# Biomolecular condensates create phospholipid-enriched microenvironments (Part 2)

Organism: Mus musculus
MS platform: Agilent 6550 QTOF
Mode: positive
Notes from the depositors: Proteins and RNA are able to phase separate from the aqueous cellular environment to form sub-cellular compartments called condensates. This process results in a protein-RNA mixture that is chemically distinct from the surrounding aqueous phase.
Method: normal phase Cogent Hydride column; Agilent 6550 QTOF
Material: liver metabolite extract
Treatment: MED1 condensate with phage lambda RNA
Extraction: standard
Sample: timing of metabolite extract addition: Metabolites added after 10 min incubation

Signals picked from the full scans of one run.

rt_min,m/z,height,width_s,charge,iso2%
2.82,169.1,1.9e4,21,-,-
2.83,301.2,3.5e4,47,-,-
2.83,237.2,2.2e4,36,-,-
2.83,239.2,2.0e4,44,-,-
2.83,202.1,1.8e4,21,-,-
2.83,356.3,1.8e4,32,-,-
2.83,353.3,1.8e4,29,-,-
2.83,185.1,1.7e4,25,-,-
2.83,137.1,1.7e4,8,-,-
2.85,200.1,2.3e4,20,-,-
2.85,273.2,2.2e4,26,-,-
2.87,370.3,1.6e4,33,-,-
2.88,329.3,3.1e4,20,-,-
2.88,432.2,2.8e4,69,-,-
2.88,374.3,2.6e4,54,-,-
2.88,316.3,2.1e4,45,-,-
2.88,383.4,2.0e4,52,-,-
2.88,381.3,1.6e4,12,-,-
2.88,197.1,1.6e4,25,-,-
2.88,397.3,1.5e4,5,-,-
2.90,315.3,3.8e4,38,-,-
2.90,311.3,3.0e4,61,-,-
2.90,343.3,2.8e4,8,-,-
2.90,199.1,2.6e4,58,-,-
2.90,342.3,2.1e4,42,-,-
2.90,109.1,2.0e4,26,-,-
2.90,367.3,1.9e4,31,-,-
2.90,383.3,1.8e4,43,-,-
2.90,288.2,1.7e4,26,-,-
2.90,256.2,1.4e4,10,-,-
2.92,270.3,1.9e4,31,-,-
2.92,385.3,1.7e4,24,-,-
2.92,228.2,1.4e4,11,-,-
2.93,153.1,3.1e4,21,-,-
2.93,357.3,2.4e4,20,-,-
2.93,416.2,1.8e4,30,-,-
2.95,397.4,1.4e4,10,-,-
2.98,325.3,3.0e4,64,-,-
2.98,697.3,1.9e4,19,-,-
3.00,192.1,3.8e4,14,-,-
3.00,325.3,2.3e4,39,-,-
3.01,218.1,1.7e4,8,-,-
3.10,948.7,2.4e4,12,-,-
3.10,345.1,2.0e4,27,-,-
3.11,233.1,2.0e4,9,-,-
3.11,273.2,1.8e4,21,-,-
3.13,931.2,3.3e4,52,-,-
3.13,217.1,2.8e4,12,-,-
3.13,834.6,1.3e4,6,-,-
3.15,343.3,2.4e4,35,-,-
3.15,212.2,2.0e4,11,-,-
3.15,746.6,1.9e4,15,-,-
3.15,482.4,1.4e4,14,-,-
3.16,902.2,2.2e4,36,-,-
3.16,122.1,1.6e4,14,-,-
3.20,860.7,1.8e4,9,-,-
3.20,438.4,1.6e4,18,-,-
3.21,329.3,2.5e4,26,-,-
3.28,165.1,1.8e4,9,-,-
3.28,272.2,1.6e4,10,-,-
3.29,558.1,2.1e4,8,-,-
3.29,416.2,1.6e4,6,-,-
3.31,266.1,3.6e4,17,-,-
3.33,287.2,2.1e4,24,-,-
3.38,372.3,1.8e4,25,-,-
3.38,332.2,1.7e4,15,-,-
3.48,259.1,2.0e4,9,-,-
3.48,246.2,2.0e4,26,-,-
3.51,121.1,3.5e4,37,-,-
3.56,120.1,2.1e4,10,-,-
3.58,271.2,3.2e4,20,-,-
3.58,177.1,1.8e4,8,-,-
3.64,188.1,2.1e4,6,-,-
3.68,553.2,3.1e4,14,-,-
3.68,206.1,3.0e4,14,-,-
3.69,877.2,2.7e4,14,-,-
3.71,240.2,3.4e4,14,-,-
3.79,129.1,2.0e4,24,-,-
4.07,177.1,2.8e4,33,-,-
4.11,198.1,2.8e4,8,-,-
4.45,241.2,2.5e4,9,-,-
4.60,152.1,3.3e4,39,-,-
4.68,285.2,2.2e4,5,-,-
4.75,213.2,2.6e4,24,-,-
4.75,609.1,2.5e4,28,-,-
4.75,296.1,2.5e4,13,-,-
4.77,285.2,2.4e4,15,-,-
4.78,342.0,2.8e4,27,-,-
4.82,241.2,2.8e4,42,-,-
4.83,61.0,3.4e4,58,-,-
4.83,313.3,2.6e4,9,-,-
4.83,133.1,2.5e4,9,-,-
4.83,299.3,2.5e4,29,-,-
4.83,121.1,2.3e4,21,-,-
4.85,269.2,3.7e4,48,-,-
4.85,269.2,2.8e4,52,-,-
4.85,271.2,2.3e4,17,-,-
4.85,257.2,2.1e4,10,-,-
4.87,241.2,3.6e4,41,-,-
4.87,213.2,2.8e4,26,-,-
4.87,255.2,2.7e4,47,-,-
4.87,285.2,2.5e4,15,-,-
4.87,283.3,2.4e4,24,-,-
4.87,654.3,2.2e4,25,-,-
4.87,327.3,2.2e4,6,-,-
4.90,297.2,2.6e4,31,-,-
4.92,353.2,2.6e4,35,-,-
4.92,283.2,2.4e4,27,-,-
4.93,227.2,3.3e4,44,-,-
4.93,297.3,2.4e4,20,-,-
4.98,255.2,3.4e4,58,-,-
5.02,333.1,2.9e4,42,-,-
5.15,925.2,2.6e4,11,-,-
5.26,168.0,2.8e4,9,-,-
5.33,327.2,2.8e4,12,-,-
5.41,269.2,2.5e4,17,-,-
5.46,638.1,2.4e4,15,-,-
5.48,333.1,2.7e4,31,-,-
5.50,901.2,2.5e4,31,-,-
5.61,270.1,2.2e4,4,-,-
5.63,289.1,2.5e4,8,-,-
5.69,158.1,3.7e4,9,-,-
6.67,1335.3,3.5e4,7,-,-
6.67,1043.2,2.9e4,4,-,-
6.67,418.2,2.6e4,5,-,-
8.19,608.1,3.4e4,17,-,-
8.19,901.2,2.5e4,40,-,-
8.24,608.4,2.6e4,5,-,-
8.32,165.1,3.5e4,5,-,-
8.32,136.1,3.4e4,5,-,-
8.32,127.1,2.9e4,4,-,-
8.47,144.1,2.6e4,7,-,-
8.59,652.4,2.1e4,5,-,-
8.61,388.3,2.4e4,5,-,-
8.62,546.3,2.7e4,7,-,-
8.62,360.2,2.5e4,5,-,-
8.62,402.3,2.3e4,4,-,-
8.62,390.2,2.3e4,5,-,-
8.64,374.3,2.6e4,6,-,-
8.64,145.1,2.0e4,5,-,-
8.80,374.3,2.6e4,6,-,-
8.80,145.1,2.2e4,7,-,-
8.80,430.3,2.0e4,5,-,-
8.80,444.4,2.0e4,4,-,-
8.80,768.4,2.0e4,4,-,-
8.80,416.3,2.0e4,6,-,-
8.82,382.1,3.2e4,6,-,-
8.82,546.3,3.0e4,9,-,-
8.82,322.1,2.7e4,7,-,-
8.82,360.2,2.6e4,6,-,-
8.82,388.3,2.4e4,6,-,-
8.82,390.2,2.3e4,6,-,-
8.82,402.3,2.2e4,6,-,-
8.82,444.3,1.9e4,4,-,-
8.84,173.1,2.4e4,22,-,-
8.85,830.6,2.7e4,7,-,-
8.89,888.6,2.6e4,6,-,-
8.89,297.1,2.4e4,5,-,-
8.90,804.6,3.7e4,8,-,-
8.97,858.5,2.5e4,4,-,-
8.99,174.1,2.7e4,11,-,-
9.02,356.1,2.5e4,13,-,-
9.05,864.6,3.8e4,9,-,-
9.05,206.1,3.6e4,13,-,-
9.05,852.2,2.5e4,15,-,-
9.09,173.1,2.2e4,50,-,-
9.10,238.1,3.3e4,6,-,-
9.10,146.0,2.2e4,6,-,-
9.12,286.1,2.0e4,4,-,-
9.12,227.2,1.9e4,15,-,-
9.13,172.1,2.9e4,4,-,-
9.13,213.2,2.0e4,24,-,-
9.15,324.1,2.2e4,7,-,-
9.17,255.2,2.0e4,34,-,-
9.18,732.6,3.5e4,7,-,-
9.20,241.2,2.4e4,50,-,-
9.22,269.2,2.1e4,34,-,-
9.22,734.6,2.1e4,7,-,-
9.22,285.2,1.9e4,11,-,-
9.23,332.1,3.4e4,7,-,-
9.23,272.1,2.8e4,5,-,-
9.23,346.1,2.4e4,8,-,-
9.25,402.3,2.4e4,5,-,-
9.25,145.1,2.0e4,10,-,-
9.25,332.1,1.8e4,10,-,-
9.27,372.3,1.8e4,7,-,-
9.27,446.3,1.5e4,6,-,-
9.27,291.1,1.4e4,6,-,-
9.28,532.3,3.4e4,11,-,-
9.28,346.2,3.4e4,8,-,-
9.28,360.2,3.2e4,11,-,-
9.28,391.3,3.2e4,28,-,-
9.28,374.3,3.1e4,10,-,-
9.28,430.4,2.8e4,9,-,-
9.28,416.3,2.6e4,9,-,-
9.28,416.3,2.3e4,8,-,-
9.28,330.2,2.1e4,7,-,-
9.28,358.3,2.1e4,8,-,-
9.28,444.4,2.1e4,7,-,-
9.28,390.2,2.0e4,8,-,-
9.28,332.2,2.0e4,8,-,-
9.28,414.3,2.0e4,6,-,-
9.28,404.3,2.0e4,8,-,-
9.28,418.3,1.9e4,7,-,-
9.28,432.3,1.8e4,6,-,-
9.28,316.2,1.7e4,5,-,-
9.28,260.1,1.7e4,4,-,-
9.28,428.3,1.6e4,5,-,-
9.28,400.3,1.6e4,6,-,-
9.28,458.3,1.6e4,7,-,-
9.28,472.4,1.5e4,5,-,-
9.28,460.3,1.5e4,4,-,-
9.28,360.3,1.4e4,5,-,-
9.28,390.3,1.2e4,5,-,-
9.30,754.4,3.3e4,9,1,-
9.30,388.3,2.9e4,11,-,-
9.30,376.2,2.9e4,10,-,-
9.30,402.3,2.6e4,7,-,-
9.30,402.3,2.6e4,9,-,-
9.30,196.1,2.4e4,8,-,-
9.30,388.3,2.3e4,8,-,-
9.30,430.3,2.3e4,8,-,-
9.30,372.3,2.2e4,8,-,-
9.30,344.2,2.1e4,8,-,-
9.30,386.3,2.1e4,8,-,-
9.30,418.3,2.0e4,7,-,-
9.30,386.3,2.0e4,8,-,-
9.30,374.3,2.0e4,8,-,-
9.30,444.3,1.9e4,8,-,-
9.30,458.4,1.9e4,6,-,-
9.30,400.3,1.9e4,8,-,-
9.30,432.3,1.7e4,6,-,-
9.30,188.1,1.6e4,8,-,-
9.30,472.4,1.6e4,4,-,-
9.30,446.3,1.5e4,4,-,-
9.30,344.3,1.4e4,5,-,-
9.30,318.2,1.3e4,5,-,-
9.32,174.1,3.6e4,12,-,-
9.32,647.1,2.0e4,6,-,-
9.32,404.3,1.8e4,6,-,-
9.32,649.1,1.3e4,4,-,-
9.35,318.3,1.3e4,6,-,-
9.38,705.0,1.5e4,4,-,-
9.40,703.0,1.8e4,7,-,-
9.40,285.2,1.7e4,12,-,-
9.40,283.3,1.4e4,13,-,-
9.42,190.1,3.4e4,22,-,-
9.42,206.1,3.1e4,6,-,-
9.42,452.1,2.0e4,6,-,-
9.43,227.2,2.0e4,13,-,-
9.46,701.0,2.1e4,7,-,-
9.46,643.1,1.8e4,15,-,-
9.48,654.3,1.7e4,15,-,-
9.50,299.3,1.9e4,20,-,-
9.52,313.3,2.0e4,26,-,-
9.52,415.2,1.6e4,12,-,-
9.52,327.3,1.5e4,19,-,-
9.53,269.2,2.5e4,22,-,-
9.53,268.1,1.7e4,8,-,-
9.53,283.3,1.7e4,8,-,-
9.55,176.1,3.0e4,57,-,-
9.55,241.2,2.8e4,21,-,-
9.55,255.2,2.6e4,22,-,-
9.55,285.2,2.0e4,9,-,-
9.55,61.0,1.9e4,13,-,-
9.55,306.1,1.7e4,12,-,-
9.55,297.3,1.6e4,12,-,-
9.55,210.1,1.5e4,8,-,-
9.56,147.1,3.0e4,17,-,-
9.56,227.2,2.4e4,10,-,-
9.56,333.1,2.2e4,5,-,-
9.56,222.1,2.1e4,12,-,-
9.56,271.2,1.8e4,21,-,-
9.56,262.1,1.8e4,8,-,-
9.56,274.1,1.7e4,23,-,-
9.56,297.3,1.6e4,5,-,-
9.58,177.1,3.7e4,18,-,-
9.58,251.0,2.5e4,39,-,-
9.60,279.1,2.9e4,6,-,-
9.60,121.1,2.6e4,51,-,-
9.61,134.1,3.0e4,7,-,-
9.61,342.0,1.8e4,8,-,-
9.65,213.1,3.2e4,12,-,-
9.68,146.1,3.1e4,9,-,-
9.73,201.1,3.5e4,8,-,-
9.75,963.2,2.5e4,5,-,-
9.83,386.1,3.6e4,14,-,-
9.86,146.1,2.4e4,9,-,-
9.86,656.1,2.3e4,4,-,-
9.88,89.1,2.8e4,11,-,-
9.91,351.0,2.4e4,6,-,-
9.93,318.3,2.7e4,6,-,-
9.95,59.1,3.1e4,18,-,-
9.95,641.1,2.4e4,5,-,-
9.98,203.1,3.3e4,17,-,-
9.99,106.0,3.1e4,5,-,-
9.99,176.1,2.4e4,16,-,-
10.11,340.1,2.4e4,6,-,-
10.13,703.6,2.2e4,4,-,-
10.14,224.1,2.4e4,8,-,-
10.16,131.1,3.5e4,12,-,-
10.16,59.1,2.6e4,8,-,-
10.18,517.5,2.0e4,5,-,-
10.19,306.1,3.1e4,8,-,-
10.24,133.1,2.4e4,4,-,-
10.26,240.1,2.7e4,5,-,-
10.28,583.1,2.9e4,4,-,-
10.31,173.1,3.1e4,13,-,-
10.46,84.0,3.6e4,6,-,-
10.52,333.1,2.8e4,4,-,-
10.56,173.1,3.1e4,15,-,-
10.57,351.2,3.2e4,16,-,-
10.57,325.0,2.8e4,4,-,-
10.57,321.1,2.5e4,7,-,-
10.59,129.1,2.6e4,7,-,-
10.61,222.1,3.6e4,10,-,-
10.61,249.1,3.5e4,9,-,-
10.61,60.0,2.4e4,8,-,-
10.62,329.1,2.2e4,4,-,-
10.71,430.4,3.4e4,5,-,-
10.86,161.1,3.2e4,21,-,-
11.15,218.2,2.8e4,4,-,-
11.19,173.0,3.5e4,5,-,-
11.20,316.2,3.4e4,4,-,-
11.22,222.1,3.5e4,17,-,-
11.22,268.2,2.6e4,4,-,-
11.27,191.1,3.0e4,5,-,-
11.29,426.0,2.9e4,4,-,-
11.32,159.1,3.2e4,13,-,-
11.34,145.1,3.6e4,8,-,-
11.38,224.1,2.6e4,8,-,-
11.40,201.1,3.5e4,10,-,-
11.40,127.1,2.1e4,4,-,-
11.42,302.2,2.3e4,5,-,-
11.43,239.2,2.1e4,6,-,-
11.43,224.2,1.3e4,14,-,-
11.45,338.3,3.5e4,6,-,-
11.45,196.1,2.4e4,4,-,-
11.45,210.2,2.0e4,5,-,-
11.45,172.0,1.6e4,5,-,-
11.45,268.2,1.4e4,5,-,-
11.45,372.3,1.2e4,9,-,-
11.47,132.1,2.5e4,5,-,-
11.47,200.1,2.1e4,7,-,-
11.47,696.4,1.8e4,9,-,-
11.47,345.3,1.5e4,7,-,-
11.47,129.1,1.4e4,7,-,-
11.47,474.3,1.2e4,8,-,-
11.50,407.1,1.0e4,8,-,-
11.50,328.3,7.8e3,7,-,-
11.52,317.3,3.1e4,7,-,-
11.52,1115.5,1.5e4,11,-,-
11.52,390.1,1.3e4,9,-,-
11.52,741.2,1.1e4,11,-,-
11.52,286.2,6.0e3,5,-,-
11.53,937.9,2.0e4,11,1,-
11.53,997.0,1.6e4,8,1,-
11.53,1128.0,7.7e3,4,-,-
11.53,342.3,7.3e3,6,-,-
11.53,1349.1,6.4e3,6,-,-
11.53,1097.9,6.4e3,5,-,-
11.53,1098.4,6.1e3,4,-,-
11.55,967.9,2.9e4,10,1,-
11.55,1082.4,2.8e4,8,1,-
11.55,792.4,2.2e4,8,-,-
11.55,821.9,1.9e4,8,-,-
11.55,997.5,1.6e4,8,-,-
11.55,938.4,1.6e4,10,-,-
11.55,1023.3,1.1e4,6,-,-
11.55,1127.5,8.3e3,6,1,-
11.55,449.1,7.1e3,5,-,-
11.55,952.4,6.6e3,4,-,-
11.55,922.4,5.8e3,4,-,-
11.55,1141.4,5.7e3,4,-,-
11.57,791.9,3.6e4,8,1,-
11.57,967.4,3.5e4,10,1,-
11.57,821.4,2.9e4,8,1,-
11.57,197.1,2.6e4,6,-,-
11.57,1143.5,2.1e4,11,1,-
11.57,1173.0,1.5e4,8,-,-
11.57,616.3,1.2e4,5,-,-
11.57,703.3,1.1e4,8,-,-
11.57,303.3,9.3e3,6,-,-
11.57,1348.6,9.3e3,8,-,-
11.57,800.3,8.8e3,7,-,-
11.58,1143.0,2.3e4,11,1,-
11.58,202.1,9.2e3,6,-,-
11.58,1348.1,8.5e3,7,-,-
11.58,1378.1,5.3e3,5,-,-
11.62,275.1,1.7e4,6,-,-
11.62,153.1,1.4e4,6,-,-
11.62,487.1,1.3e4,7,-,-
11.63,212.2,3.1e4,7,-,-
11.65,210.2,1.8e4,4,-,-
11.66,508.2,2.0e4,4,-,-
11.70,125.1,2.6e4,9,-,-
11.75,198.2,3.2e4,17,-,-
11.81,155.2,1.9e4,4,-,-
11.83,274.2,1.6e4,6,-,-
11.88,235.2,1.0e4,5,-,-
